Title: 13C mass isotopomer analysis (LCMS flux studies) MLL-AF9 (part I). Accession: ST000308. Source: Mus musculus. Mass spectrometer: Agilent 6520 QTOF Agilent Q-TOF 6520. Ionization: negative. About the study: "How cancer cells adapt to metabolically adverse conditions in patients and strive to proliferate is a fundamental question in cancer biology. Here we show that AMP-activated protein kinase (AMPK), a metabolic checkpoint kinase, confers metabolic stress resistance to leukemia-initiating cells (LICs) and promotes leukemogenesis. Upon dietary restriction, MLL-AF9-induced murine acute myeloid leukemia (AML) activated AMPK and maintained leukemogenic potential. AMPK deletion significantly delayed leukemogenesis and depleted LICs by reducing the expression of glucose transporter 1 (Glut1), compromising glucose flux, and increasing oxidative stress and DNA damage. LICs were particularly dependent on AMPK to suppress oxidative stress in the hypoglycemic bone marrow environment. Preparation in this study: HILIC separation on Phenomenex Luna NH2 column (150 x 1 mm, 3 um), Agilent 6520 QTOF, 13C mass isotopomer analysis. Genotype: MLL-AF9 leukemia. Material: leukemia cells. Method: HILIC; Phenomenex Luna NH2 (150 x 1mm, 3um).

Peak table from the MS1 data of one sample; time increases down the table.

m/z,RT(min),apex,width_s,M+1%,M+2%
746.558,30.59,1.3e3,121,-,-
303.232,30.61,1.4e3,20,-,-
798.552,30.62,2.1e3,83,-,-
516.153,30.62,1.4e3,60,-,-
444.240,30.62,1.3e3,16,-,-
904.306,30.64,1.8e3,46,-,-
824.577,30.66,1.9e3,78,-,-
871.684,30.66,1.2e3,21,-,-
849.607,30.67,3.6e3,58,-,-
771.544,30.71,1.4e3,84,-,-
286.099,30.71,1.2e3,85,-,-
466.146,30.72,2.4e3,29,-,-
274.052,30.74,1.4e3,45,-,-
289.058,30.76,2.9e3,85,-,-
815.567,30.77,1.6e3,86,-,-
850.604,30.81,1.8e3,38,45,-
249.974,30.81,1.6e3,66,-,-
854.520,30.81,1.2e3,29,-,-
814.563,30.82,3.4e3,75,-,-
863.568,30.82,1.6e3,18,-,-
329.092,30.84,1.3e3,20,-,-
852.514,30.86,1.6e3,21,60,79
345.087,30.87,2.8e3,14,-,-
682.570,30.89,1.4e3,27,-,-
703.508,30.89,1.2e3,44,-,-
745.556,30.91,3.7e3,242,-,-
359.116,30.92,2.2e3,157,-,-
561.319,30.92,1.9e3,99,-,-
388.131,30.94,1.3e3,69,-,-
284.268,30.94,1.3e3,9,-,-
274.048,30.96,1.4e3,9,-,-
265.146,30.96,1.4e3,41,-,-
582.519,30.97,1.2e3,12,-,-
850.617,31.01,1.6e3,20,-,-
702.514,31.02,1.4e3,80,-,-
444.240,31.04,1.3e3,34,-,-
199.168,31.06,1.3e3,37,-,-
753.533,31.09,1.2e3,12,-,-
227.199,31.14,1.6e3,15,-,-
572.479,31.14,1.5e3,49,42,-
1161.306,31.16,1.2e3,92,-,-
130.992,31.17,1.3e3,88,-,-
752.535,31.19,2.2e3,73,-,-
519.270,31.19,1.5e3,61,-,-
467.140,31.19,1.2e3,7,-,-
876.616,31.21,1.3e3,51,-,-
330.080,31.21,1.3e3,28,-,-
586.511,31.22,1.8e3,38,-,-
756.472,31.24,1.8e3,51,46,55
675.494,31.24,1.2e3,65,-,-
121.030,31.26,1.6e3,97,-,-
466.171,31.27,1.9e3,8,-,-
870.601,31.27,1.2e3,46,-,-
463.325,31.29,1.8e3,76,-,-
193.053,31.29,1.2e3,109,-,-
525.319,31.31,4.4e3,46,-,-
751.545,31.32,2.6e3,102,-,-
466.150,31.32,2.1e3,15,-,-
527.315,31.32,2.0e3,42,41,-
572.480,31.32,1.6e3,22,-,-
830.586,31.32,1.2e3,61,-,-
850.633,31.34,1.4e3,22,-,-
631.513,31.34,1.4e3,12,-,-
329.093,31.36,1.4e3,9,-,-
685.609,31.37,1.6e3,13,-,-
657.521,31.37,1.3e3,31,-,-
479.303,31.37,1.2e3,36,-,-
868.605,31.39,1.8e3,79,63,-
526.320,31.39,1.7e3,45,-,-
293.175,31.39,1.2e3,45,-,-
539.323,31.41,2.0e3,48,41,-
256.235,31.41,1.5e3,104,-,-
271.156,31.44,1.4e3,13,-,-
542.470,31.46,2.0e3,90,-,-
423.087,31.46,1.3e3,12,-,-
439.282,31.47,2.1e3,59,-,-
519.271,31.52,1.9e3,67,-,-
677.543,31.52,1.4e3,59,70,-
776.559,31.52,1.3e3,69,-,-
767.547,31.54,1.6e3,93,-,-
1163.305,31.54,1.2e3,76,-,-
444.232,31.54,1.2e3,4,-,-
517.148,31.56,1.4e3,87,-,-
129.091,31.57,1.9e3,134,-,-
802.564,31.59,2.8e3,82,-,-
674.489,31.59,1.8e3,135,-,-
329.090,31.59,1.4e3,23,-,-
211.077,31.61,1.8e3,62,-,-
289.060,31.62,2.8e3,19,-,-
466.145,31.64,2.5e3,25,-,-
572.480,31.64,1.7e3,122,-,-
878.528,31.66,1.4e3,5,52,-
770.550,31.67,3.0e3,316,-,-
274.048,31.71,1.7e3,13,-,-
227.199,31.71,1.3e3,29,-,-
136.935,31.71,1.2e3,79,-,-
325.184,31.72,1.4e3,19,-,-
823.569,31.74,5.5e3,187,-,-
701.521,31.74,3.1e3,152,-,-
330.080,31.74,1.4e3,51,-,-
